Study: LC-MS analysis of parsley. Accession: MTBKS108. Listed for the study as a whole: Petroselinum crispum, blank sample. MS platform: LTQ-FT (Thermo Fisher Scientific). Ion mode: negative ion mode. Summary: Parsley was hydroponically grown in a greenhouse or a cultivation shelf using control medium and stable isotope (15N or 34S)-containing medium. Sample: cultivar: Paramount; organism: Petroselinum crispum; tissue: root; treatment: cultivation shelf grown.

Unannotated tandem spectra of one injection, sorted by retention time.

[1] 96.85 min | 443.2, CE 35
m/z  интенсивность
231.2  14
243.1  13
259.1  13
277.2  10
315.2  8
321.3  8
329.5  8
335.3  20
337.1  9
353.2  20
371.0  13
381.4  16
383.5  12
387.4  100
389.3  13
397.3  23
399.5  58
407.2  28
412.9  8
423.6  11
424.5  22
425.5  42

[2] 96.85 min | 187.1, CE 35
m/z  интенсивность
65.1  6
74.9  7
78.8  10
101.0  11
102.0  4
104.9  3
115.0  18
116.0  5
117.0  6
125.1  20
127.9  8
129.2  8
141.1  19
142.9  100
161.3  3
169.1  14

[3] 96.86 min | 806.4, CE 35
m/z  интенсивность
500.6  3
501.6  3
610.6  3
628.5  3
653.3  3
666.6  2
692.6  3
710.5  7
711.6  4
728.4  60
729.6  49
754.4  3
760.5  11
762.4  100
763.4  83
788.5  19
789.5  10

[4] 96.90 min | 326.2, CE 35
m/z  интенсивность
135.0  100
149.0  2
160.1  3
174.0  28
175.1  13
176.1  3
183.0  4
188.1  2
189.1  18
204.3  2
239.2  3
242.2  28
257.2  28
258.2  5
282.2  3
307.4  4
308.5  3
311.4  5

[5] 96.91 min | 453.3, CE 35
m/z  интенсивность
407.4  100
435.1  5

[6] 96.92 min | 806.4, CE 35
m/z  интенсивность
501.6  2
609.5  2
654.5  2
666.5  4
667.8  3
684.9  3
692.8  3
701.3  2
710.4  7
711.7  5
728.5  41
729.5  42
744.5  3
760.5  12
762.4  93
763.4  100
788.6  12
789.5  9

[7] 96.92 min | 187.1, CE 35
m/z  интенсивность
84.9  6
101.0  44
102.0  15
105.3  8
109.1  7
111.0  8
115.0  67
116.0  16
117.1  26
125.0  14
127.1  6
131.2  12
133.1  5
142.9  46
143.9  8
151.0  6
154.8  8
160.4  8
169.1  60
171.2  7
172.0  10
187.1  100

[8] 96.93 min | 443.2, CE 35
m/z  интенсивность
213.1  7
222.4  7
259.0  11
277.2  23
286.5  8
337.1  6
344.3  7
353.3  26
355.3  9
367.5  6
369.2  9
375.0  7
387.5  100
388.5  7
389.2  22
391.3  11
397.2  22
399.4  55
407.3  36
411.6  8
425.1  46
436.2  7

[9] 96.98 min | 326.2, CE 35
m/z  интенсивность
135.0  100
136.0  2
159.0  3
174.0  28
175.0  14
176.2  3
183.2  6
189.1  23
201.1  2
204.2  2
215.2  2
239.2  4
242.2  24
257.2  29
258.2  8
269.2  2
307.4  8
308.3  5
309.3  2

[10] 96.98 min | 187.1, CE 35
m/z  интенсивность
63.1  6
74.9  4
95.0  10
101.4  43
102.0  4
110.9  11
115.0  52
116.4  18
117.1  17
124.9  31
125.8  7
127.0  6
142.9  100
144.0  5
151.0  7
157.1  20
159.0  10
169.1  56
171.1  16
172.1  8
183.2  6
187.2  69

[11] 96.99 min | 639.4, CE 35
m/z  интенсивность
196.8  44
256.3  47
278.2  27
321.4  43
369.3  27
379.4  33
395.4  52
397.6  39
407.4  55
471.1  18
531.0  100
535.4  32
538.1  26
541.7  22
554.3  23
554.9  20
593.4  94
595.3  56
601.5  25
603.3  64
611.8  38
621.4  81

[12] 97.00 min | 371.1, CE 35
m/z  интенсивность
112.9  100
137.0  4
188.9  2
207.1  4
209.2  13
287.1  3
291.2  4
299.4  3
300.4  3
301.3  3
302.9  3
309.2  7
311.3  4
327.2  24
335.3  3
341.4  3
343.4  9
349.4  3
352.5  21
353.2  77
355.3  13
371.3  5

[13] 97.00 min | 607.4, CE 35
m/z  интенсивность
269.2  15
297.2  17
353.2  18
369.3  11
384.6  10
402.6  15
405.6  10
413.4  10
444.2  10
447.5  10
507.5  13
519.4  12
523.0  13
547.4  100
549.0  15
563.4  67
565.2  41
575.4  90
579.4  14
589.2  62
590.5  15
591.6  10

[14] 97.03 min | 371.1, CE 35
m/z  интенсивность
112.9  100
136.8  3
189.0  7
207.2  6
209.1  10
217.1  5
243.1  3
301.4  6
307.2  3
309.4  5
311.3  4
325.3  3
326.4  6
327.4  24
329.3  8
343.3  6
351.4  3
352.5  20
353.2  77
354.3  6
355.3  14
371.4  9

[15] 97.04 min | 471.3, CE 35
m/z  интенсивность
159.9  6
175.1  21
371.3  15
425.0  3
426.3  3
427.4  16
439.4  100
440.4  4
452.5  3
453.4  3
456.4  2

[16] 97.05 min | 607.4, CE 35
m/z  интенсивность
270.3  12
271.2  8
273.4  8
293.3  24
339.0  10
399.2  8
423.4  6
425.2  10
428.6  8
432.7  7
446.5  7
483.5  8
503.6  20
524.3  10
547.3  8
564.2  21
565.2  18
571.4  13
575.4  38
589.2  100
589.8  31
593.5  7

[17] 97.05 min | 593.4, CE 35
m/z  интенсивность
233.3  14
284.0  23
299.2  18
314.2  10
342.0  8
403.3  15
463.4  7
475.2  7
481.4  8
495.5  7
521.6  10
527.2  11
531.3  10
537.6  20
549.5  35
552.1  11
556.2  11
571.1  13
575.3  100
576.2  29
577.6  39
578.6  10

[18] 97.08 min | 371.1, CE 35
m/z  интенсивность
112.8  100
189.1  3
207.2  4
209.1  4
217.1  5
299.3  2
327.2  13
343.3  2
352.6  28
353.4  34
355.5  5
371.3  8

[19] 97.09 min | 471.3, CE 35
m/z  интенсивность
160.0  9
175.0  32
193.0  2
295.2  3
371.4  19
426.3  5
427.3  11
439.4  100
440.3  4
452.5  3
453.4  5

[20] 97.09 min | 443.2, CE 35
m/z  интенсивность
193.1  15
232.9  13
241.0  11
259.3  11
277.3  12
293.0  18
339.2  9
341.3  9
345.4  7
353.3  39
355.4  13
369.5  41
371.3  14
385.4  10
387.4  100
388.3  20
396.8  24
399.5  27
402.3  14
405.7  9
407.4  19
425.3  60

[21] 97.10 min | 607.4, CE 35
m/z  интенсивность
270.9  20
301.8  12
329.7  13
354.9  10
379.3  8
399.3  9
460.8  12
477.8  11
519.3  12
532.6  12
535.8  13
542.8  23
545.4  23
547.2  40
549.9  19
553.2  14
563.5  49
565.4  16
571.3  22
575.5  40
589.2  100
590.6  36

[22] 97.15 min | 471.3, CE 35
m/z  интенсивность
160.0  8
175.0  34
295.3  2
371.5  17
426.2  4
427.3  8
439.4  100
440.3  3
452.3  3
453.5  3

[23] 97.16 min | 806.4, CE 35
m/z  интенсивность
400.1  2
500.5  7
609.5  3
630.7  2
653.4  3
687.3  3
692.4  3
710.6  6
728.6  57
758.9  8
759.6  33
760.5  11
762.4  100
777.2  4
777.9  2
788.3  11

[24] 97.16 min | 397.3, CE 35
m/z  интенсивность
183.1  10
192.3  11
203.9  5
243.1  5
250.9  9
269.2  6
291.4  6
298.2  9
300.6  9
313.4  9
323.3  8
325.3  24
337.3  5
343.3  96
351.3  11
353.3  53
354.2  7
366.2  13
367.6  20
379.1  100
379.9  18
397.4  7

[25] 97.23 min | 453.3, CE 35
m/z  интенсивность
407.5  8
408.3  100
410.2  3
436.1  4

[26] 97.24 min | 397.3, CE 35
m/z  интенсивность
199.3  5
297.2  6
311.1  8
313.5  11
325.3  25
327.2  8
335.5  17
337.5  10
339.2  11
343.3  100
351.3  6
352.7  6
353.3  34
355.5  17
359.0  21
360.8  10
361.4  4
369.4  5
377.6  7
378.7  31
379.4  38
380.2  20

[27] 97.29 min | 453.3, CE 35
m/z  интенсивность
407.3  100
434.9  5

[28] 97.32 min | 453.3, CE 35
m/z  интенсивность
200.9  2
407.3  13
408.4  100
436.0  9

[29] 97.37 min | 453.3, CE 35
m/z  интенсивность
407.4  100
435.2  4

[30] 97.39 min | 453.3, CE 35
m/z  интенсивность
407.4  8
408.4  100
410.2  2
436.0  9

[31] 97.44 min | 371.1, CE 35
m/z  интенсивность
112.9  100
136.9  2
206.7  2
209.2  3
291.2  2
327.2  9
353.1  28
355.1  2
371.2  4

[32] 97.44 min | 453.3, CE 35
m/z  интенсивность
407.4  100
435.1  4

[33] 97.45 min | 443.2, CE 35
m/z  интенсивность
131.8  23
191.2  27
207.2  18
254.9  16
266.1  15
285.3  14
293.1  23
311.2  13
324.0  13
339.3  12
353.4  34
370.3  13
371.3  95
381.3  22
383.6  12
387.4  76
389.1  24
396.5  11
399.4  36
407.4  27
424.2  26
425.4  100

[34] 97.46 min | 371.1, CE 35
m/z  интенсивность
112.8  100
113.9  3
132.8  3
189.1  5
191.2  4
203.4  5
209.0  3
277.3  4
280.2  5
287.5  4
292.0  3
310.2  5
312.1  3
327.4  8
328.4  6
329.3  5
340.2  6
353.5  54
354.3  36
355.3  25
369.4  3
371.5  7

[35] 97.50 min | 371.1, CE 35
m/z  интенсивность
112.8  100
209.1  4
326.5  3
327.3  8
352.6  3
353.3  23
355.5  6
371.4  2

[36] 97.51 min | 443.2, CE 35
m/z  интенсивность
132.1  15
161.3  14
174.8  11
207.1  19
247.1  17
257.1  11
292.9  27
335.4  17
353.3  30
355.4  21
370.7  27
371.4  100
381.4  16
387.3  62
388.9  28
389.8  15
397.4  20
399.4  62
407.1  13
407.7  12
410.6  10
425.3  62

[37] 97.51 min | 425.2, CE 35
m/z  интенсивность
241.1  15
245.3  23
271.4  19
277.3  15
337.6  31
339.1  16
341.3  13
349.4  23
353.2  21
355.2  13
371.0  17
379.1  80
380.2  21
381.2  39
389.3  19
392.4  25
393.5  25
397.2  23
402.8  16
405.5  17
407.3  100
407.9  21

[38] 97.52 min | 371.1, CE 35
m/z  интенсивность
112.8  100
114.0  4
137.1  2
207.2  4
209.1  3
217.3  3
217.9  2
239.2  4
273.0  4
296.5  2
311.4  4
326.1  3
327.6  12
328.3  5
339.5  2
341.6  3
343.2  3
353.2  28
354.1  36
355.2  12
356.4  7
371.3  5

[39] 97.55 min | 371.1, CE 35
m/z  интенсивность
112.9  100
207.0  2
209.1  3
326.8  4
352.6  7
353.3  26
355.5  4
371.3  4

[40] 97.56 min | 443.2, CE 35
m/z  интенсивность
211.0  17
225.1  7
229.2  12
231.0  8
235.3  9
245.9  8
259.5  11
277.2  10
293.1  12
335.5  11
353.3  40
363.5  8
371.4  60
385.5  7
387.4  100
389.2  26
397.2  8
399.4  76
407.5  20
424.6  29
425.4  20
427.4  15

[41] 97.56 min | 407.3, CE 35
m/z  интенсивность
343.4  2
389.4  100

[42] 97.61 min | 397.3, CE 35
m/z  интенсивность
151.1  7
162.0  6
195.0  13
245.2  7
295.0  8
306.1  10
317.1  20
323.1  13
325.6  38
327.3  7
335.2  6
337.3  6
339.0  19
343.4  100
353.3  70
354.2  11
359.2  32
361.3  9
377.5  11
379.1  83
379.8  57
397.2  6

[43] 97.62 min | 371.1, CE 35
m/z  интенсивность
112.8  100
113.9  20
119.0  3
137.1  8
181.1  4
188.9  4
225.3  4
276.5  3
278.9  4
303.3  2
325.1  3
326.2  3
327.7  27
328.4  7
329.7  3
340.4  3
353.6  63
354.4  20
355.2  16
356.3  4
369.5  5
371.3  3

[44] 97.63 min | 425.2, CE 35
m/z  интенсивность
225.3  7
245.2  17
257.2  5
277.3  18
311.2  8
312.5  9
331.3  5
335.5  5
337.6  12
339.5  4
341.2  6
353.3  14
367.5  5
370.7  10
371.3  9
379.1  21
381.2  13
381.9  4
392.3  9
397.3  10
398.6  6
407.4  100

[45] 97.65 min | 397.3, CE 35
m/z  интенсивность
271.5  4
279.5  13
285.2  10
306.9  4
309.6  7
312.9  4
317.2  7
325.3  35
337.3  15
341.0  10
343.2  100
351.3  9
352.1  11
353.3  35
354.2  17
361.1  4
367.4  6
377.3  26
378.3  7
379.2  74
380.1  11
381.9  8

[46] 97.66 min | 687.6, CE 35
m/z  интенсивность
357.2  4
415.2  3
433.0  10
503.7  5
534.6  2
559.3  3
589.5  8
595.2  3
613.5  6
614.6  4
615.5  4
633.4  5
641.7  100
642.9  4
643.7  6
649.2  3
651.4  5
653.3  6
669.4  6
671.6  3
672.6  3
687.9  2

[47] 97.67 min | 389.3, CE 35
m/z  интенсивность
371.3  100
372.3  10
373.4  14

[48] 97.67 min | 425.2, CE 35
m/z  интенсивность
145.9  6
203.0  9
220.1  9
228.9  8
245.2  59
257.3  11
277.5  6
329.2  7
335.3  24
337.3  8
341.0  9
353.5  28
355.5  10
365.4  7
371.2  16
379.2  43
380.5  7
381.4  57
387.4  8
405.1  9
407.3  100
408.3  9

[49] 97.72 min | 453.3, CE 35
m/z  интенсивность
407.5  13
408.4  100
436.0  7

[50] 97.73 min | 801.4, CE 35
m/z  интенсивность
268.1  5
269.2  100
311.1  5
413.2  3
431.3  4
438.9  3
443.3  4
456.2  9
468.3  3
470.2  13
521.6  5
545.3  19
561.4  3
563.3  26
597.6  5
651.7  7
669.5  48
681.6  5
755.3  4
757.4  5
783.0  7
783.8  4

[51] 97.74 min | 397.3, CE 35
m/z  интенсивность
195.0  9
251.1  4
282.7  10
293.3  4
311.5  5
312.3  6
325.3  49
327.1  5
333.4  7
335.7  3
337.4  14
339.3  3
343.3  100
351.1  24
353.3  19
354.2  25
358.9  9
361.3  7
367.6  8
369.0  10
379.2  82
380.1  5

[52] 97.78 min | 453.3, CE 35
m/z  интенсивность
407.4  100
435.1  4

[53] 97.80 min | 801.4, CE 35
m/z  интенсивность
269.1  100
443.5  4
455.3  3
456.3  5
468.1  3
469.8  5
470.5  9
494.7  3
518.6  3
522.6  3
545.3  11
561.3  5
563.3  29
651.6  4
669.4  45
729.4  6
733.3  3
745.7  5
757.5  10
764.9  5
781.1  4
783.2  8

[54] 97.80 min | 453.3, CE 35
m/z  интенсивность
407.6  25
408.4  100
436.0  6

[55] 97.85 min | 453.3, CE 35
m/z  интенсивность
407.4  100
435.1  6

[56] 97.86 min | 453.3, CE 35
m/z  интенсивность
407.8  24
408.5  100
436.0  10

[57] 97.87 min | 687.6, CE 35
m/z  интенсивность
256.3  4
261.1  3
280.6  6
394.1  4
435.1  3
515.4  4
519.0  6
529.4  3
585.4  3
595.2  6
603.1  4
627.6  3
641.7  100
643.3  4
645.4  6
646.5  5
651.3  12
659.5  3
669.0  9
670.0  15
671.4  9
687.9  4

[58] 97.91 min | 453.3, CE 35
m/z  интенсивность
407.3  100
435.1  5

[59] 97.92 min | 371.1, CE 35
m/z  интенсивность
112.9  100
174.9  2
188.5  2
207.1  3
209.1  5
217.2  2
272.6  3
287.3  3
299.5  4
303.6  3
320.4  3
327.2  7
335.3  6
352.4  9
353.2  77
355.2  6
356.3  3
367.3  4
371.2  9

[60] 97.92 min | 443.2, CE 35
m/z  интенсивность
221.3  7
233.1  8
235.3  8
243.0  21
281.4  11
327.2  9
335.5  29
337.5  16
343.2  10
353.3  26
355.0  24
370.6  8
387.3  100
389.2  31
395.6  12
397.0  8
399.3  41
402.3  9
407.3  10
414.5  17
415.5  25
425.4  83

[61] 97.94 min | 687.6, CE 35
m/z  интенсивность
239.4  6
383.2  3
385.3  3
463.6  4
465.1  3
467.0  2
502.5  4
521.0  3
547.9  4
549.3  3
604.3  2
619.0  3
626.4  5
640.8  4
641.8  100
642.9  5
669.5  14
670.3  3
671.6  4
687.7  5

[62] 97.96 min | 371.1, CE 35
m/z  интенсивность
112.9  90
187.1  3
207.3  4
209.2  5
217.1  3
225.2  4
291.4  6
299.4  2
313.1  2
325.0  7
326.4  2
327.2  6
335.3  6
341.4  2
343.4  4
351.2  5
353.0  100
355.4  10
369.3  4
371.4  9

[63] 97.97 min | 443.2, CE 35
m/z  интенсивность
173.1  7
207.3  6
277.3  30
292.0  8
293.0  10
327.3  13
335.3  10
337.4  8
353.3  51
371.2  11
381.3  10
387.3  100
389.6  19
399.4  28
401.4  23
402.2  12
407.0  16
413.8  16
414.5  8
415.2  7
423.1  8
425.3  88
